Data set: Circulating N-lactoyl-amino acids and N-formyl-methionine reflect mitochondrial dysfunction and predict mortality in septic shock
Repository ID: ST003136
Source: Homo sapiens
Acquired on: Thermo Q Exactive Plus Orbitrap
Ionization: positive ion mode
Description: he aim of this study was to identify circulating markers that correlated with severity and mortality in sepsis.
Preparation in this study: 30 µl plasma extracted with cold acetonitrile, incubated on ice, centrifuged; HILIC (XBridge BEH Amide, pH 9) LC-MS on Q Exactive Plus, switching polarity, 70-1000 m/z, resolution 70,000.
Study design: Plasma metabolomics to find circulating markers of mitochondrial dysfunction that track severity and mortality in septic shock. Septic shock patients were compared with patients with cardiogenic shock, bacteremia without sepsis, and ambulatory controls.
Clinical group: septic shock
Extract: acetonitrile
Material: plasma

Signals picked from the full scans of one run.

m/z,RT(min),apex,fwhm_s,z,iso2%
161.096,4.95,1.0e5,5,-,-
463.979,4.95,1.0e5,8,-,-
95.024,4.95,9.4e4,5,-,-
244.111,4.95,8.8e4,5,-,-
588.993,4.95,8.8e4,6,-,-
198.073,4.95,8.6e4,7,-,-
226.118,4.95,7.9e4,7,-,-
126.055,4.95,7.5e4,15,-,-
202.143,4.95,6.6e4,6,-,-
435.989,4.95,5.9e4,5,-,-
102.091,4.97,3.4e5,45,-,-
206.136,4.97,2.7e5,7,-,-
185.960,4.97,2.5e5,6,-,-
208.139,4.97,1.8e5,7,-,-
350.049,4.97,1.3e5,5,-,-
321.202,4.97,1.1e5,5,-,-
201.073,4.97,1.1e5,6,-,-
242.079,4.97,7.9e4,5,-,-
180.102,4.97,6.9e4,7,-,-
205.121,4.99,5.8e5,6,-,-
407.238,4.99,4.9e5,5,-,-
100.112,4.99,2.3e5,11,-,-
262.069,4.99,1.8e5,5,-,-
265.151,4.99,1.1e5,6,-,-
210.160,4.99,5.7e4,6,-,-
184.058,5.01,9.2e5,6,-,-
160.034,5.01,8.4e5,5,-,-
252.115,5.01,6.3e5,5,-,-
230.152,5.01,3.3e5,6,-,-
95.060,5.01,3.0e5,7,-,-
249.037,5.01,2.5e5,6,-,-
209.003,5.01,2.1e5,6,-,-
613.267,5.01,2.1e5,6,-,-
108.044,5.01,4.8e4,7,-,-
195.074,5.03,8.3e5,5,-,-
251.136,5.03,7.6e5,5,-,-
564.286,5.03,6.1e5,6,1,-
116.029,5.03,5.9e5,9,-,-
160.037,5.03,4.1e5,6,-,-
188.176,5.03,3.4e5,31,-,-
197.090,5.03,3.2e5,4,-,-
204.030,5.03,3.0e5,7,-,-
167.031,5.03,2.8e5,7,-,-
157.097,5.03,2.8e5,9,-,-
359.124,5.03,2.5e5,10,-,-
408.074,5.03,9.0e4,9,-,-
433.236,5.03,8.8e4,7,-,-
84.081,5.05,9.5e5,8,-,-
299.085,5.05,8.1e5,6,1,-
333.030,5.05,7.1e5,3,-,-
175.108,5.05,6.0e5,13,-,-
224.113,5.05,5.8e5,12,-,-
542.199,5.05,4.9e5,6,-,-
211.069,5.05,4.5e5,6,-,-
307.064,5.05,3.7e5,6,-,-
221.042,5.05,3.1e5,7,-,-
131.082,5.05,2.5e5,8,-,-
98.060,5.05,2.3e5,8,-,-
134.092,5.05,2.1e5,6,-,-
430.161,5.05,2.0e5,8,-,-
265.104,5.05,1.9e5,6,-,-
231.134,5.05,1.6e5,6,-,-
230.133,5.05,1.5e5,12,-,-
255.095,5.05,1.5e5,5,-,-
136.037,5.05,1.5e5,7,-,-
286.103,5.05,1.4e5,6,-,-
225.068,5.05,1.0e5,6,-,-
113.071,5.05,9.2e4,51,-,-
71.062,5.05,9.1e4,6,-,-
189.087,5.05,9.0e4,7,-,-
359.135,5.05,8.9e4,9,-,-
127.087,5.05,8.8e4,26,-,-
443.165,5.05,8.4e4,9,-,-
318.181,5.05,6.8e4,14,-,-
386.124,5.05,6.7e4,7,-,-
158.092,5.06,3.8e5,7,-,-
288.084,5.06,2.8e5,6,-,-
458.191,5.06,1.0e5,7,-,-
138.068,5.06,8.9e4,16,-,-
142.086,5.06,7.9e4,9,-,-
153.041,5.06,6.7e4,7,-,-
361.020,5.06,5.3e4,7,-,-
383.115,5.08,9.6e5,9,1,-
145.097,5.08,8.6e5,8,-,-
389.136,5.08,8.1e5,8,-,-
174.087,5.08,7.9e5,9,-,-
397.122,5.08,7.2e5,16,-,-
567.277,5.08,5.1e5,6,1,-
277.103,5.08,4.9e5,8,-,-
350.084,5.08,3.7e5,7,-,-
164.073,5.08,3.7e5,3,-,-
219.047,5.08,3.1e5,8,-,-
102.055,5.08,2.8e5,24,-,-
177.087,5.08,2.8e5,7,-,-
430.077,5.08,2.6e5,5,-,-
390.105,5.08,2.4e5,18,-,-
213.027,5.08,2.3e5,5,-,-
407.131,5.08,2.2e5,5,-,-
145.108,5.08,2.1e5,5,-,-
648.335,5.08,1.9e5,6,-,-
290.134,5.08,1.8e5,5,-,-
395.156,5.08,1.8e5,7,-,-
478.089,5.08,1.7e5,6,-,-
108.048,5.08,1.2e5,5,-,-
363.154,5.08,9.4e4,20,-,-
329.157,5.08,9.3e4,6,-,-
643.379,5.08,8.7e4,5,-,-
72.044,5.08,8.6e4,28,-,-
122.060,5.08,6.9e4,41,-,-
115.087,5.08,6.9e4,24,-,-
168.065,5.08,6.6e4,14,-,-
266.102,5.08,6.5e4,6,-,-
174.124,5.10,1.1e6,6,-,-
117.068,5.10,9.1e5,5,1,-
391.101,5.10,8.3e5,18,1,-
120.081,5.10,8.2e5,12,-,-
481.132,5.10,7.3e5,6,1,-
175.071,5.10,7.2e5,6,-,-
123.044,5.10,7.1e5,9,-,-
261.088,5.10,6.5e5,6,-,-
274.068,5.10,6.4e5,5,-,-
161.128,5.10,6.4e5,10,-,-
130.050,5.10,6.3e5,9,-,-
158.067,5.10,5.9e5,5,-,-
118.122,5.10,5.7e5,13,-,-
147.076,5.10,5.3e5,14,-,-
133.032,5.10,5.1e5,10,-,-
221.063,5.10,4.9e5,8,-,-
139.050,5.10,4.6e5,6,-,-
245.149,5.10,4.3e5,18,-,-
84.044,5.10,4.3e5,16,-,-
86.060,5.10,4.2e5,13,-,-
119.049,5.10,3.9e5,10,-,-
241.070,5.10,3.8e5,14,-,-
225.046,5.10,3.3e5,16,-,-
91.054,5.10,3.3e5,13,-,-
475.143,5.10,3.2e5,6,-,-
158.045,5.10,2.8e5,6,-,-
82.945,5.10,2.7e5,12,-,-
207.038,5.10,2.6e5,6,-,-
758.569,5.10,2.6e5,15,-,-
169.058,5.10,2.5e5,7,-,-
152.071,5.10,2.3e5,12,-,-
246.090,5.10,2.3e5,5,-,-
188.071,5.10,2.1e5,14,-,-
271.092,5.10,2.0e5,5,-,-
205.097,5.10,2.0e5,14,-,-
227.083,5.10,1.8e5,7,-,-
217.118,5.10,1.8e5,7,-,-
760.584,5.10,1.5e5,19,1,-
230.114,5.10,1.5e5,5,-,-
95.049,5.10,1.5e5,10,-,-
504.207,5.10,1.4e5,5,-,-
386.146,5.10,1.4e5,12,-,-
782.568,5.10,1.3e5,22,1,-
236.095,5.10,1.3e5,5,-,-
194.048,5.10,1.1e5,10,-,-
403.142,5.10,1.1e5,14,-,-
434.098,5.10,1.0e5,7,-,-
392.166,5.10,9.6e4,7,-,-
103.050,5.10,9.0e4,15,-,-
326.109,5.10,8.8e4,5,-,-
201.984,5.10,8.1e4,5,-,-
254.066,5.10,7.9e4,7,-,-
393.117,5.10,7.0e4,6,-,-
87.100,5.10,6.9e4,11,-,-
246.108,5.10,6.4e4,14,-,-
94.065,5.10,6.3e4,13,-,-
119.085,5.10,6.1e4,5,-,-
806.566,5.10,5.7e4,13,-,-
810.598,5.10,5.1e4,14,-,-
198.088,5.12,1.0e6,5,-,-
80.948,5.12,6.0e5,12,-,-
115.050,5.12,4.5e5,6,-,-
156.077,5.12,4.5e5,19,-,-
239.106,5.12,4.1e5,8,-,-
252.087,5.12,4.1e5,5,-,-
319.107,5.12,3.8e5,6,-,-
233.113,5.12,3.1e5,5,-,-
192.087,5.12,2.9e5,10,-,-
241.129,5.12,2.8e5,9,-,-
160.060,5.12,2.4e5,10,-,-
380.095,5.12,2.4e5,5,-,-
261.068,5.12,2.0e5,9,-,-
258.058,5.12,2.0e5,9,-,-
179.043,5.12,2.0e5,11,-,-
375.139,5.12,1.9e5,6,-,-
339.038,5.12,1.8e5,19,-,-
118.065,5.12,1.6e5,12,-,-
247.060,5.12,1.3e5,12,-,-
96.044,5.12,1.3e5,19,-,-
275.081,5.12,1.2e5,9,-,-
158.058,5.12,1.1e5,6,-,-
221.025,5.12,1.1e5,18,-,-
519.101,5.12,1.0e5,10,-,-
167.090,5.12,9.8e4,15,-,-
82.052,5.12,9.2e4,9,-,-
271.074,5.12,9.0e4,9,-,-
185.056,5.12,9.0e4,6,-,-
203.068,5.12,8.8e4,12,-,-
206.054,5.12,7.8e4,8,-,-
107.049,5.12,7.4e4,12,-,-
246.022,5.12,7.3e4,12,-,-
121.065,5.12,6.9e4,7,-,-
786.600,5.12,6.7e4,15,-,-
334.093,5.14,6.0e5,7,-,-
133.061,5.14,5.1e5,6,-,-
150.077,5.14,3.5e5,6,-,-
204.087,5.14,3.5e5,7,-,-
119.016,5.14,2.8e5,8,-,-
74.060,5.14,1.8e5,34,-,-
340.113,5.14,1.8e5,7,-,-
87.044,5.14,1.5e5,7,-,-
203.114,5.14,1.1e5,8,-,-
196.082,5.14,1.0e5,8,-,-
210.073,5.14,7.8e4,15,-,-
187.079,5.14,6.0e4,9,-,-
97.028,5.16,5.0e5,9,-,-
89.042,5.16,3.9e5,9,-,-
517.063,5.16,2.7e5,6,-,-
294.100,5.16,2.2e5,6,-,-
109.029,5.16,1.9e5,9,-,-
104.053,5.16,1.6e5,13,-,-
209.117,5.16,1.6e5,8,-,-
245.139,5.16,1.5e5,6,-,-
218.066,5.16,1.2e5,6,-,-
221.076,5.16,1.0e5,6,-,-
283.116,5.16,8.9e4,14,-,-
133.097,5.16,7.6e4,14,-,-
126.091,5.16,5.1e4,14,-,-
186.107,5.18,1.0e6,9,-,-
145.050,5.18,8.1e5,10,-,-
317.056,5.18,6.7e5,21,-,-
458.202,5.18,5.3e5,5,-,-
127.039,5.18,4.6e5,10,-,-
370.063,5.18,4.1e5,6,-,-
220.081,5.18,4.1e5,7,-,-
163.060,5.18,4.0e5,10,-,-
144.066,5.18,4.0e5,14,-,-
463.157,5.18,4.0e5,6,-,-
114.055,5.18,3.3e5,15,-,-
436.035,5.18,3.2e5,6,-,-
151.070,5.18,3.0e5,9,-,-
102.045,5.18,1.8e5,9,-,-
269.074,5.18,1.7e5,6,-,-
178.071,5.18,1.5e5,12,-,-
396.126,5.18,1.5e5,18,-,-
169.080,5.18,1.2e5,8,-,-
99.044,5.18,1.1e5,12,-,-
151.062,5.18,1.1e5,9,-,-
374.067,5.18,9.8e4,5,-,-
246.145,5.18,8.6e4,6,-,-
227.103,5.18,8.2e4,11,-,-
337.142,5.18,8.0e4,15,-,-
398.109,5.18,8.0e4,7,-,-
185.092,5.18,7.8e4,18,-,-
212.092,5.18,7.7e4,12,-,-
477.151,5.18,7.2e4,9,-,-
490.174,5.18,6.7e4,6,-,-
187.071,5.18,6.5e4,9,-,-
191.107,5.18,6.4e4,6,-,-
261.011,5.18,6.3e4,7,-,-
162.076,5.20,8.5e5,13,-,-
214.130,5.20,6.8e5,7,-,-
315.082,5.20,5.9e5,6,1,-
159.076,5.20,4.5e5,6,-,-
480.088,5.20,3.0e5,6,-,-
168.096,5.20,2.9e5,13,-,-
281.113,5.20,2.2e5,5,-,-
224.059,5.20,1.8e5,5,-,-
104.074,5.20,1.7e5,5,-,-
104.067,5.20,1.5e5,6,-,-
188.092,5.20,1.4e5,12,-,-
365.105,5.20,1.3e5,10,-,-
479.202,5.20,1.2e5,9,-,-
217.082,5.20,1.1e5,5,-,-
246.170,5.20,1.0e5,6,-,-
293.098,5.20,9.9e4,9,-,-
150.086,5.20,7.2e4,14,-,-
115.070,5.20,6.9e4,17,-,-
185.103,5.20,6.9e4,7,-,-
158.081,5.20,5.5e4,17,-,-
132.066,5.22,8.4e5,7,-,-
273.101,5.22,7.2e5,7,1,-
179.048,5.22,7.0e5,5,-,-
277.089,5.22,6.8e5,6,-,-
259.005,5.22,6.7e5,5,-,-
80.049,5.22,5.4e5,43,-,-
402.053,5.22,4.6e5,7,-,-
574.084,5.22,3.6e5,5,-,-
302.969,5.22,3.1e5,5,-,-
104.074,5.22,2.3e5,5,-,-
254.088,5.22,2.2e5,6,-,-
203.102,5.22,1.7e5,8,-,-
180.069,5.22,1.6e5,6,-,-
283.140,5.22,1.5e5,5,-,-
163.042,5.22,1.3e5,5,-,-
85.040,5.22,1.3e5,31,-,-
162.022,5.22,1.1e5,9,-,-
270.156,5.22,1.1e5,6,-,-
330.118,5.22,1.0e5,5,-,-
112.050,5.22,9.5e4,12,-,-
174.070,5.22,8.3e4,5,-,-
100.039,5.22,8.2e4,19,-,-
223.081,5.22,7.4e4,6,-,-
82.065,5.22,5.9e4,6,-,-
413.141,5.24,6.1e5,6,-,-
202.082,5.24,3.4e5,6,-,-
230.096,5.24,2.7e5,5,-,-
343.063,5.24,1.7e5,5,-,-
270.958,5.24,1.5e5,7,-,-
316.114,5.24,1.2e5,5,-,-
252.077,5.24,1.1e5,5,-,-
285.116,5.24,1.1e5,8,-,-
276.070,5.24,1.1e5,8,-,-
330.098,5.24,5.0e4,8,-,-
372.136,5.26,7.5e5,5,-,-
183.038,5.26,6.3e5,5,-,-
271.092,5.26,5.1e5,5,-,-
353.084,5.26,4.5e5,5,-,-
162.112,5.26,4.0e5,7,-,-
636.343,5.26,3.9e5,5,1,-
81.045,5.26,3.2e5,13,-,-
215.139,5.26,3.1e5,20,1,-
291.106,5.26,3.1e5,8,-,-
191.103,5.26,2.5e5,7,-,-
164.092,5.26,2.2e5,8,-,-
254.100,5.26,1.7e5,6,-,-
416.142,5.26,1.6e5,8,-,-
348.128,5.26,1.3e5,5,-,-
161.038,5.26,8.5e4,5,-,-
551.169,5.26,7.8e4,5,-,-
136.062,5.26,7.0e4,19,-,-
288.087,5.26,6.7e4,8,-,-
112.076,5.26,6.5e4,22,-,-
386.124,5.26,6.2e4,8,-,-
208.089,5.26,5.7e4,7,-,-
155.043,5.26,5.5e4,6,-,-
155.081,5.26,5.3e4,11,-,-
306.030,5.26,4.9e4,6,-,-
199.069,5.26,4.8e4,8,-,-
501.198,5.26,4.8e4,7,-,-
119.086,5.26,4.7e4,11,-,-
176.092,5.26,4.7e4,11,-,-
212.999,5.28,7.5e5,6,-,-
334.139,5.28,6.0e5,6,-,-
205.118,5.28,3.9e5,7,-,-
381.027,5.28,3.8e5,6,-,-
265.105,5.28,3.8e5,7,-,-
362.151,5.28,3.2e5,24,-,-
190.107,5.28,2.6e5,8,-,-
191.017,5.28,2.3e5,5,-,-
110.071,5.28,2.1e5,18,-,-
318.095,5.28,2.0e5,6,-,-
307.026,5.28,2.0e5,8,-,-
396.038,5.28,2.0e5,6,-,-
245.099,5.28,1.7e5,5,-,-
304.157,5.28,1.7e5,7,-,-
249.085,5.28,1.6e5,6,-,-
182.092,5.28,1.5e5,12,-,-
147.113,5.28,1.4e5,16,-,-
170.092,5.28,1.3e5,20,-,-
262.128,5.28,1.3e5,6,-,-
309.130,5.28,1.1e5,6,-,-
194.102,5.28,1.0e5,14,-,-
136.037,5.28,9.9e4,7,-,-
124.039,5.28,9.5e4,25,-,-
208.118,5.28,9.3e4,5,-,-
175.119,5.28,8.7e4,24,-,-
279.095,5.28,8.2e4,5,-,-
254.026,5.28,8.2e4,5,-,-
503.278,5.28,8.1e4,6,-,-
388.074,5.28,7.5e4,7,-,-
313.046,5.28,7.5e4,7,-,-
227.139,5.28,5.9e4,5,-,-
356.121,5.28,5.6e4,5,-,-
142.086,5.28,5.5e4,8,-,-
142.061,5.28,5.0e4,10,-,-
311.146,5.28,4.8e4,5,-,-
135.080,5.28,4.7e4,12,-,-
120.066,5.30,9.9e5,11,1,12
139.098,5.30,5.0e5,7,-,-
202.068,5.30,3.0e5,8,-,-
267.109,5.30,2.8e5,5,-,-
252.143,5.30,2.5e5,6,-,-
403.009,5.30,2.1e5,6,-,-
293.077,5.30,1.8e5,4,-,-
227.128,5.30,1.6e5,8,-,-
283.094,5.30,1.4e5,7,-,-
593.180,5.30,1.3e5,6,-,-
245.160,5.30,1.2e5,6,-,-
228.098,5.30,1.1e5,5,-,-
208.100,5.30,8.6e4,5,-,-
216.098,5.30,8.5e4,11,-,-
349.073,5.30,7.1e4,5,-,-
507.066,5.30,5.8e4,5,-,-
211.992,5.30,5.5e4,5,-,-
380.020,5.30,5.5e4,5,-,-
134.081,5.32,7.8e5,13,-,-
417.198,5.32,7.3e5,6,1,-
